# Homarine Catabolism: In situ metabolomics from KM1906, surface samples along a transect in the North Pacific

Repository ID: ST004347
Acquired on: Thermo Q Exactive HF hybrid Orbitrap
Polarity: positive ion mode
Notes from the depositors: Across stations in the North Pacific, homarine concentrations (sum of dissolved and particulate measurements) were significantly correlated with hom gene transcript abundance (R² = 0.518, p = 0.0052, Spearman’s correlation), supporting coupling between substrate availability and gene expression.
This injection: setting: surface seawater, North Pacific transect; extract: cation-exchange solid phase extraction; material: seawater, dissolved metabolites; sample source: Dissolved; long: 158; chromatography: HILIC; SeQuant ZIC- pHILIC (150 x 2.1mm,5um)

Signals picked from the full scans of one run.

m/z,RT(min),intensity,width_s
112.113,4.79,1.7e4,7
188.027,4.79,1.6e4,16
334.945,4.79,1.6e4,8
157.170,4.81,2.0e4,66
191.053,4.81,1.9e4,34
147.056,4.81,1.9e4,15
141.047,4.82,8.3e4,28
141.114,4.82,6.4e4,11
146.081,4.82,5.9e4,83
306.182,4.82,1.7e4,52
193.095,4.84,1.9e4,25
140.011,4.85,1.6e4,9
219.048,4.87,1.9e4,29
258.280,4.87,1.6e4,10
259.170,4.87,1.6e4,8
170.154,4.87,1.6e4,34
227.555,4.89,1.9e4,7
428.276,4.92,2.1e4,90
155.082,4.92,2.0e4,35
172.040,4.92,1.9e4,20
382.131,4.92,1.8e4,30
234.134,4.92,1.8e4,10
143.082,4.92,1.6e4,10
166.975,4.93,1.9e4,15
170.118,4.93,1.8e4,28
170.081,4.93,1.8e4,39
100.040,4.95,2.4e4,28
198.113,4.96,1.7e4,23
401.888,4.96,1.7e4,34
126.075,4.98,1.9e4,21
227.552,4.98,1.9e4,8
148.040,4.98,1.6e4,34
240.919,4.99,1.8e4,21
482.406,4.99,1.7e4,27
157.170,4.99,1.6e4,21
304.285,4.99,1.6e4,20
141.114,5.01,8.0e4,10
208.118,5.01,2.5e4,35
216.160,5.01,1.9e4,7
212.165,5.01,1.7e4,21
273.976,5.03,3.2e4,26
322.911,5.03,2.3e4,59
155.107,5.03,2.0e4,16
125.083,5.03,1.9e4,18
194.959,5.04,8.9e4,27
104.108,5.04,2.4e4,37
339.088,5.04,2.3e4,62
187.108,5.04,1.7e4,23
230.085,5.04,1.7e4,34
288.254,5.04,1.6e4,23
552.872,5.04,1.6e4,11
96.056,5.06,2.7e4,22
120.056,5.06,2.0e4,23
60.058,5.06,1.8e4,21
196.957,5.07,8.9e4,28
343.155,5.07,2.2e4,86
147.960,5.07,1.7e4,7
228.123,5.07,1.6e4,24
302.306,5.09,2.4e4,20
193.002,5.09,2.2e4,118
186.149,5.09,2.0e4,21
216.095,5.10,3.2e4,35
158.081,5.10,2.2e4,83
399.395,5.13,4.7e4,5
334.311,5.13,1.9e4,29
316.285,5.15,1.7e4,61
141.139,5.17,1.0e5,145
340.268,5.18,8.2e4,284
141.114,5.18,7.2e4,4
123.941,5.18,3.1e4,18
360.181,5.18,2.4e4,49
381.385,5.18,1.9e4,66
198.149,5.18,1.9e4,26
244.119,5.18,1.5e4,9
168.158,5.20,2.7e4,34
482.406,5.20,2.0e4,14
65.027,5.20,1.9e4,14
338.057,5.20,1.9e4,20
268.155,5.21,2.0e4,19
297.042,5.21,1.9e4,6
371.327,5.21,1.9e4,92
681.485,5.21,1.6e4,14
236.113,5.23,2.8e4,131
456.884,5.23,2.7e4,6
709.516,5.23,2.4e4,35
88.096,5.23,2.0e4,17
425.268,5.23,1.9e4,17
533.281,5.23,1.6e4,25
262.172,5.24,6.3e4,23
117.066,5.24,2.7e4,25
494.030,5.24,2.2e4,8
579.008,5.24,2.1e4,5
181.015,5.24,1.8e4,15
153.091,5.24,1.8e4,27
320.128,5.24,1.6e4,7
354.052,5.26,5.3e4,24
378.906,5.26,2.4e4,20
535.163,5.26,1.6e4,12
300.998,5.27,7.2e4,34
98.090,5.27,4.2e4,6
91.124,5.27,4.1e4,25
171.138,5.27,3.5e4,164
493.328,5.27,2.4e4,15
186.186,5.27,2.0e4,15
227.555,5.27,2.0e4,17
180.102,5.27,1.9e4,99
275.278,5.27,1.8e4,12
148.039,5.27,1.7e4,11
209.154,5.27,1.7e4,7
168.066,5.27,1.7e4,11
145.097,5.27,1.6e4,7
165.139,5.29,2.3e4,27
208.170,5.29,2.1e4,27
366.373,5.29,2.1e4,19
105.045,5.30,4.0e4,165
602.082,5.30,3.2e4,19
284.295,5.30,2.0e4,19
161.093,5.30,1.8e4,25
332.186,5.32,3.1e4,34
222.113,5.32,2.0e4,18
427.108,5.33,3.6e4,29
347.150,5.33,3.0e4,15
411.056,5.33,2.2e4,5
173.129,5.33,1.8e4,4
272.150,5.33,1.8e4,6
216.021,5.35,6.9e4,33
213.160,5.35,2.1e4,98
208.919,5.35,1.8e4,18
131.043,5.36,8.7e4,31
485.866,5.36,3.0e4,16
198.128,5.36,2.8e4,31
517.106,5.36,2.7e4,16
340.349,5.36,2.4e4,7
257.153,5.38,1.0e5,32
192.945,5.38,8.3e4,36
66.035,5.38,3.4e4,18
289.249,5.38,3.1e4,22
314.147,5.38,2.7e4,53
117.139,5.38,2.4e4,38
84.045,5.38,1.8e4,21
132.066,5.39,4.7e4,28
228.232,5.39,3.7e4,17
145.040,5.39,2.7e4,13
313.176,5.39,2.4e4,48
432.128,5.39,2.4e4,17
140.011,5.39,2.1e4,13
98.091,5.41,9.8e4,8
312.230,5.41,5.6e4,35
82.053,5.41,5.1e4,264
200.128,5.41,4.2e4,40
141.509,5.41,4.2e4,11
625.159,5.41,4.0e4,16
385.976,5.41,3.7e4,26
362.900,5.41,3.2e4,27
237.100,5.41,3.1e4,21
680.481,5.41,2.7e4,13
540.182,5.41,2.4e4,17
648.235,5.41,2.4e4,10
494.030,5.41,1.7e4,7
199.169,5.42,4.2e4,11
409.052,5.42,3.1e4,18
114.105,5.42,2.6e4,36
140.985,5.42,2.5e4,9
256.166,5.44,5.2e4,20
239.096,5.44,4.6e4,6
191.111,5.44,4.0e4,27
84.058,5.45,3.7e4,21
227.554,5.45,3.0e4,7
579.007,5.45,2.7e4,12
79.042,5.45,2.4e4,8
88.051,5.45,1.9e4,5
285.201,5.48,7.8e4,53
358.202,5.48,6.8e4,232
243.055,5.48,3.1e4,8
91.042,5.51,4.7e4,38
195.088,5.51,4.4e4,47
384.359,5.51,4.2e4,109
324.217,5.51,4.2e4,41
217.089,5.51,3.9e4,31
172.153,5.51,3.5e4,20
314.147,5.51,3.2e4,10
230.085,5.51,2.6e4,11
277.922,5.53,6.7e4,39
106.053,5.53,4.4e4,14
318.028,5.53,3.3e4,16
357.099,5.53,2.9e4,8
112.062,5.55,7.7e4,13
189.066,5.55,4.5e4,24
108.081,5.55,3.7e4,17
117.111,5.55,3.4e4,5
166.050,5.55,2.6e4,11
131.163,5.56,4.7e4,38
399.109,5.56,4.6e4,18
144.087,5.56,4.1e4,16
103.087,5.56,2.9e4,9
109.077,5.56,2.8e4,4
166.098,5.58,9.4e4,302
148.994,5.58,7.3e4,42
96.056,5.58,2.6e4,9
104.107,5.58,2.5e4,14
193.002,5.58,2.4e4,16
128.071,5.59,3.2e4,27
84.057,5.59,3.0e4,11
79.041,5.59,2.2e4,5
708.512,5.61,5.2e4,80
120.067,5.61,3.2e4,12
149.060,5.62,3.4e4,13
536.166,5.62,3.2e4,30
149.014,5.62,2.3e4,7
195.123,5.62,2.1e4,7
230.248,5.64,7.2e4,18
182.109,5.64,4.9e4,39
119.061,5.65,8.8e4,26
343.296,5.65,6.2e4,67
227.551,5.65,5.1e4,34
404.033,5.65,4.9e4,18
392.288,5.65,4.8e4,15
208.128,5.65,4.5e4,121
192.123,5.65,4.2e4,24
288.113,5.65,3.1e4,15
144.138,5.67,5.3e4,18
84.058,5.67,5.2e4,8
116.071,5.67,3.9e4,11
97.051,5.67,3.5e4,22
450.185,5.67,3.0e4,34
68.050,5.67,2.6e4,6
79.042,5.67,2.3e4,6
492.324,5.68,8.6e4,73
107.061,5.68,4.2e4,14
332.186,5.68,3.4e4,28
140.143,5.68,3.1e4,8
388.212,5.70,3.7e4,42
288.290,5.70,3.7e4,95
186.197,5.70,3.1e4,8
140.641,5.71,8.0e4,12
141.509,5.71,7.2e4,17
215.088,5.71,4.2e4,32
96.077,5.71,4.1e4,16
200.134,5.73,7.9e4,13
131.082,5.73,7.3e4,22
226.160,5.73,6.6e4,24
78.035,5.73,5.5e4,20
133.106,5.73,4.4e4,14
319.055,5.74,5.5e4,44
113.079,5.74,4.4e4,15
105.045,5.74,4.0e4,13
133.084,5.76,4.6e4,19
106.053,5.78,3.7e4,21
371.328,5.78,2.7e4,7
134.091,5.79,7.3e4,23
428.276,5.79,2.9e4,16
77.039,5.81,2.4e4,9
158.137,5.82,3.6e4,55
198.186,5.82,2.9e4,39
225.135,5.82,2.7e4,41
95.019,5.82,2.4e4,5
114.067,5.84,3.9e4,20
180.096,5.84,3.8e4,31
191.164,5.84,3.3e4,20
286.213,5.84,3.1e4,43
99.092,5.84,3.1e4,41
109.077,5.84,2.6e4,37
104.108,5.84,2.3e4,18
493.328,5.84,2.1e4,20
102.067,5.85,5.0e4,15
244.264,5.85,3.8e4,22
93.045,5.85,3.6e4,69
84.058,5.85,3.2e4,5
62.044,5.85,2.4e4,15
173.129,5.85,2.2e4,13
339.088,5.87,3.0e4,19
225.066,5.87,2.1e4,16
84.058,5.88,3.4e4,4
71.069,5.88,2.6e4,69
381.384,5.88,1.9e4,16
148.035,5.88,1.8e4,7
195.123,5.90,3.1e4,52
107.086,5.90,2.3e4,32
128.107,5.90,2.1e4,37
313.997,5.91,5.9e4,58
151.097,5.91,2.7e4,13
251.223,5.91,2.5e4,66
316.189,5.91,2.5e4,6
181.015,5.91,2.2e4,13
278.212,5.91,2.0e4,9
478.866,5.93,2.4e4,70
113.079,5.93,2.2e4,25
322.911,5.93,2.1e4,78
398.375,5.95,3.1e4,21
360.181,5.95,3.0e4,33
138.066,5.95,3.0e4,33
183.169,5.95,2.2e4,26
182.105,5.95,2.0e4,7
218.212,5.95,1.8e4,19
212.165,5.95,1.7e4,59
382.131,5.95,1.7e4,25
355.935,5.96,2.7e4,69
371.327,5.96,2.5e4,18
239.150,5.96,1.7e4,12
275.278,5.96,1.7e4,30
313.176,5.98,2.9e4,21
438.380,5.98,2.4e4,43
104.037,5.98,2.3e4,7
208.181,5.98,2.2e4,58
60.058,5.98,2.0e4,17
110.061,5.98,1.8e4,15
170.154,5.98,1.7e4,8
137.108,5.98,1.7e4,32
251.985,5.98,1.6e4,57
358.234,5.98,1.6e4,7
399.395,5.99,2.1e4,6
79.042,5.99,1.7e4,7
100.040,5.99,1.7e4,18
172.133,5.99,1.6e4,9
318.028,6.01,3.6e4,45
156.102,6.01,2.4e4,22
227.551,6.01,2.3e4,56
273.254,6.01,2.2e4,54
239.080,6.01,2.2e4,17
116.127,6.02,3.5e4,39
213.160,6.02,1.8e4,12
394.353,6.02,1.8e4,29
391.961,6.02,1.7e4,8
195.027,6.04,6.4e4,27
191.128,6.04,2.1e4,26
240.233,6.04,1.7e4,11
228.123,6.04,1.6e4,10
318.301,6.04,1.6e4,8
69.046,6.05,4.4e4,23
120.056,6.05,3.2e4,17
243.207,6.05,2.4e4,64
124.112,6.05,1.8e4,13
122.061,6.05,1.5e4,13
199.170,6.07,4.3e4,14
85.052,6.07,4.0e4,12
107.061,6.07,3.5e4,17
198.128,6.07,2.9e4,15
157.097,6.07,2.2e4,26
108.045,6.07,2.2e4,21
106.066,6.07,2.1e4,17
186.088,6.07,2.0e4,19
140.011,6.07,1.8e4,5
140.082,6.09,1.8e4,15
141.114,6.10,9.2e4,57
127.051,6.10,5.4e4,45
96.056,6.10,4.5e4,18
126.128,6.10,2.2e4,20
154.086,6.10,2.0e4,40
159.031,6.10,1.7e4,46
158.081,6.10,1.7e4,9
306.181,6.10,1.6e4,8
401.888,6.12,2.0e4,13
255.076,6.12,1.8e4,39
288.254,6.12,1.7e4,34
183.149,6.15,2.0e4,66
216.095,6.16,3.0e4,61
145.097,6.16,2.1e4,34
312.230,6.16,2.1e4,53
153.091,6.16,1.7e4,20
95.019,6.18,1.8e4,15
70.041,6.18,1.7e4,12
98.061,6.18,1.7e4,26
278.212,6.18,1.7e4,39
151.112,6.18,1.5e4,6
120.081,6.19,3.8e4,33
536.166,6.19,2.5e4,68
154.050,6.21,2.0e4,39
91.051,6.21,1.8e4,49
334.311,6.21,1.7e4,61
226.108,6.21,1.6e4,7
166.975,6.23,2.3e4,31
245.981,6.23,1.9e4,25
276.157,6.23,1.6e4,21
84.058,6.24,3.5e4,47
219.048,6.24,1.9e4,64
150.128,6.24,1.7e4,7
186.185,6.26,1.9e4,50
133.064,6.26,1.7e4,6
172.133,6.26,1.6e4,12
261.121,6.27,6.5e4,142
222.149,6.27,1.8e4,6
400.245,6.27,1.6e4,11
367.332,6.27,1.6e4,6
240.233,6.27,1.6e4,28
284.295,6.29,1.9e4,13
142.087,6.29,1.7e4,12
258.280,6.29,1.6e4,43
132.066,6.30,2.9e4,38
148.112,6.30,2.5e4,80
359.205,6.30,1.7e4,34
136.076,6.30,1.6e4,13
126.055,6.32,2.1e4,23
158.093,6.32,1.9e4,21
304.248,6.32,1.7e4,23
227.201,6.32,1.7e4,50
316.189,6.32,1.7e4,17
184.038,6.32,1.7e4,54
166.087,6.33,4.6e4,42
264.160,6.33,2.2e4,38
199.054,6.35,1.8e4,38
